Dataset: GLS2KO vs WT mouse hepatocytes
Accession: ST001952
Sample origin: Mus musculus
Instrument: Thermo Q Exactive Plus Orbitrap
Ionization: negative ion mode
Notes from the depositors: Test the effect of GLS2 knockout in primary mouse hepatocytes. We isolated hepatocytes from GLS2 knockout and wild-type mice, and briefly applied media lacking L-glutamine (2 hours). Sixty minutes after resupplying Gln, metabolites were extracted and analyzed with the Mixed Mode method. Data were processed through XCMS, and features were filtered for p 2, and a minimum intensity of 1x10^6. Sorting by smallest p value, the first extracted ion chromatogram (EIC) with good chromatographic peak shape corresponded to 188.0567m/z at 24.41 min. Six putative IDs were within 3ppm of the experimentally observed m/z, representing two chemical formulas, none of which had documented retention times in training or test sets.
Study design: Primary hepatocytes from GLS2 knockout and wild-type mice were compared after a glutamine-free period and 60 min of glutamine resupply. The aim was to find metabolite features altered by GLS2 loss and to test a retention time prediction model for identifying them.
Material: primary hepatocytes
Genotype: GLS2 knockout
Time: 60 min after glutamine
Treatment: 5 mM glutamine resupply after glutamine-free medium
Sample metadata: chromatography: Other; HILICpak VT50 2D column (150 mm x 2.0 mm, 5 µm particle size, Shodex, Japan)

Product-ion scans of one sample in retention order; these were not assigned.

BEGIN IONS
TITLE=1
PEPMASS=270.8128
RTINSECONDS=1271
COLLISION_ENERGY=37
58.6483 20
65.6173 21
71.3678 100
92.1554 25
94.8479 21
102.2730 22
126.9054 999
135.8037 22
141.3627 25
184.0824 21
END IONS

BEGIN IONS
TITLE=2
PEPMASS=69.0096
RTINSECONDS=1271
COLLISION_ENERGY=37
50.5081 794
56.5100 567
56.5952 590
61.7139 572
64.0896 660
69.0096 999
END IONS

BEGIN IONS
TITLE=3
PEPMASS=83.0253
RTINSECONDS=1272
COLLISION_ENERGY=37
72.7817 67
74.1275 49
75.9144 48
79.5552 54
83.0252 999
END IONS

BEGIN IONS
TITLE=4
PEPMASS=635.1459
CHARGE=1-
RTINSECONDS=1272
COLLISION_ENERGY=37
56.1359 35
66.1513 37
72.8652 38
103.3181 39
120.5526 36
145.9608 38
181.0607 70
185.4945 37
328.0597 999
END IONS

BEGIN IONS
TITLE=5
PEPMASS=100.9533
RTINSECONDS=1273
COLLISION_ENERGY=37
84.9514 999
END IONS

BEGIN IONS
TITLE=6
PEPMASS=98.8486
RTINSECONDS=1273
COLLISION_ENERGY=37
82.9545 999
98.8477 266
END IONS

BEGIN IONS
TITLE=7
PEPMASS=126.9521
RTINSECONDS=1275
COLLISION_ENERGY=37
126.9053 999
END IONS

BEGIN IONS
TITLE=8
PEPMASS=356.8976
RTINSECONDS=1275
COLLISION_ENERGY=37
77.7586 62
90.5679 65
90.7250 57
107.2905 73
126.9055 999
231.4498 64
236.2637 67
238.3570 61
256.4965 60
280.2963 69
END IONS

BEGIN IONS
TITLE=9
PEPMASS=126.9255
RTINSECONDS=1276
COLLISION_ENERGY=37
126.9054 999
END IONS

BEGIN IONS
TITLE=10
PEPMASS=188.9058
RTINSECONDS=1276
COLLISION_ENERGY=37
95.8972 888
134.9260 999
165.1933 978
END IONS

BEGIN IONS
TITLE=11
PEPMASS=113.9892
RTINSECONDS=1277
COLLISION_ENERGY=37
65.1014 946
76.5425 817
97.5016 999
END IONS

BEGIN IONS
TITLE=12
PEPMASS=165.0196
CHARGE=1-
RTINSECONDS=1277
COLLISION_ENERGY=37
61.2738 128
63.8926 123
72.5972 211
88.3130 144
121.0301 999
END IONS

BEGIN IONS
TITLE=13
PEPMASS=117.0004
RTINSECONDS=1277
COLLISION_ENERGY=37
52.0075 108
73.0296 999
88.8824 91
END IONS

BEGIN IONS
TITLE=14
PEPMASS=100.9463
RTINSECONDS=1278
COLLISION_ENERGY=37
84.9514 44
100.9464 999
END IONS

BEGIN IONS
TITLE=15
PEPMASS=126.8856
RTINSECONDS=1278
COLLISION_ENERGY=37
126.9053 999
END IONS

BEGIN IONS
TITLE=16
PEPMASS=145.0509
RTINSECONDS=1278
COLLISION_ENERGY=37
52.2951 872
53.1167 793
54.1086 820
66.0024 952
69.5040 904
77.6342 916
111.3762 999
136.4287 961
END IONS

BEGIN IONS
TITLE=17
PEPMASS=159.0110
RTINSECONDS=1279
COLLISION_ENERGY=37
59.3213 138
64.3459 138
72.3962 167
95.8983 99
101.0054 768
159.0108 999
END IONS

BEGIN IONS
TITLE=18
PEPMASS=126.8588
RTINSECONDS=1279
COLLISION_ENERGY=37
126.9052 999
127.0487 5
END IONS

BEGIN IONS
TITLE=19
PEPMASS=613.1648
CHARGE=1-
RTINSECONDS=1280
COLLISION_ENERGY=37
50.9300 226
51.9365 203
108.8863 276
109.1086 230
114.0147 193
135.9483 238
156.1830 264
208.1642 235
218.2077 235
306.0778 999
490.0443 244
END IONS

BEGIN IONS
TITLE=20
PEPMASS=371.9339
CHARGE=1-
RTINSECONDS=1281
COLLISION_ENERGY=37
126.9051 999
END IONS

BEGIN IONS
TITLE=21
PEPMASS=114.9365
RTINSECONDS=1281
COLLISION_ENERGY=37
54.5121 120
58.2096 114
64.2305 113
67.9519 113
71.0138 136
88.3468 112
114.9367 999
END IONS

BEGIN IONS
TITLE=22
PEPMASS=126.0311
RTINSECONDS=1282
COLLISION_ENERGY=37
64.8686 831
65.5286 999
70.2709 936
END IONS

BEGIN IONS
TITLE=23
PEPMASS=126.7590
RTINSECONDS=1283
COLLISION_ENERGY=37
126.9054 999
END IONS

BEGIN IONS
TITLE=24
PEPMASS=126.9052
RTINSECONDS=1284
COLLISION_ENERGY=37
126.9051 999
END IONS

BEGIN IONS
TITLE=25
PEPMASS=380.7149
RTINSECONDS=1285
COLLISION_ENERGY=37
71.2886 25
126.9054 999
380.7161 112
END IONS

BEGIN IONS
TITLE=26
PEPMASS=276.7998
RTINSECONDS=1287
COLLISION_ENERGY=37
126.9053 999
276.8000 800
END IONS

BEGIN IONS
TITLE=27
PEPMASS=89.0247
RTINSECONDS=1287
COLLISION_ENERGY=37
61.3208 645
89.0243 999
END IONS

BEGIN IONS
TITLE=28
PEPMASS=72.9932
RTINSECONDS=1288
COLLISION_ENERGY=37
53.0903 485
58.3283 526
58.7543 576
67.0338 481
72.9932 999
END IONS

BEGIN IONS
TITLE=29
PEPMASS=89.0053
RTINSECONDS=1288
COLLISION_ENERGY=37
56.8105 999
65.5210 909
END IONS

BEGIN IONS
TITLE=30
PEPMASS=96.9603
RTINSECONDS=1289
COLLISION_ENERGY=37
58.2034 66
59.8153 62
67.3591 59
74.0900 68
78.9591 81
96.9604 999
END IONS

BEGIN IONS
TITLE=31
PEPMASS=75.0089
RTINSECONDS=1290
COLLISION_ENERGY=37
72.9932 63
75.0089 999
END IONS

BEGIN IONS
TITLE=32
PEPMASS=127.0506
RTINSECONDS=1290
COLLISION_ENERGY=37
126.9053 999
127.0517 8
END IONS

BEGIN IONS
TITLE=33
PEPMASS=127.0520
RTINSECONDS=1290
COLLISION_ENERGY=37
126.9053 999
127.0516 8
END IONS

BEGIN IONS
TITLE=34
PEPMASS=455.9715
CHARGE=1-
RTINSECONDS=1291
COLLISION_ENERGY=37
73.0682 62
126.9053 806
128.0356 86
150.0181 61
207.0394 67
306.0777 79
319.8334 47
328.0600 999
END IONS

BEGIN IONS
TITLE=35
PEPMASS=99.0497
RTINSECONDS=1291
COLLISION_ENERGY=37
82.9543 999
99.0500 155
END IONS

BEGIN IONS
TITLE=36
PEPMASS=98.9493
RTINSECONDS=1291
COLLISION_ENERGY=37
82.9543 41
98.9493 999
END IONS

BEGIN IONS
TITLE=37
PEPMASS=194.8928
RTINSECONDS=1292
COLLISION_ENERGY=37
126.9053 999
END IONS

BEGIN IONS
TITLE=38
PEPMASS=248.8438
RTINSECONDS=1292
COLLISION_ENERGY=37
98.9493 999
112.9862 139
126.9053 95
248.8437 196
END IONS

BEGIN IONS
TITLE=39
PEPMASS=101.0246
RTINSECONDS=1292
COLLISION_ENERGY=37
84.9514 999
END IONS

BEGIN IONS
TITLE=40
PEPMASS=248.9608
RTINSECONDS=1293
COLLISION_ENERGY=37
98.9492 999
112.9856 139
126.9054 86
END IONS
